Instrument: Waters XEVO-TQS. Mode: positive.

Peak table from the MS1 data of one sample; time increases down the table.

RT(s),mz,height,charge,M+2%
505,788.089,1.2e8,-,-
505,657.362,1.2e8,-,-
505,657.426,1.1e8,-,-
505,657.490,1.1e8,-,-
505,788.025,1.1e8,-,-
505,657.554,1.0e8,-,-
505,787.961,7.9e7,-,-
505,657.874,7.1e7,-,-
507,362.471,1.3e8,-,-
507,362.279,1.0e8,-,-
507,612.036,8.7e7,-,-
507,593.534,7.8e7,-,-
507,593.598,7.0e7,-,-
507,593.406,6.9e7,-,-
507,593.278,6.8e7,-,-
507,593.214,6.6e7,-,-
507,805.118,5.7e7,-,-
509,361.767,1.3e8,-,-
509,362.791,1.3e8,-,-
509,361.831,1.3e8,-,-
509,361.959,1.3e8,-,-
509,363.112,1.3e8,-,-
509,363.240,1.2e8,-,-
509,593.662,7.4e7,-,-
509,593.726,6.6e7,-,-
509,593.790,6.5e7,-,-
509,593.854,6.4e7,-,-
509,146.361,6.1e7,-,-
509,593.086,6.0e7,-,-
509,594.110,5.8e7,-,-
509,804.798,5.5e7,-,-
511,804.350,8.0e7,-,-
511,804.094,7.9e7,-,-
511,804.158,7.6e7,-,-
511,804.734,6.4e7,-,-
511,804.030,6.3e7,-,-
511,783.032,6.1e7,-,-
511,786.361,6.0e7,-,-
511,803.966,6.0e7,-,-
511,804.990,5.9e7,-,-
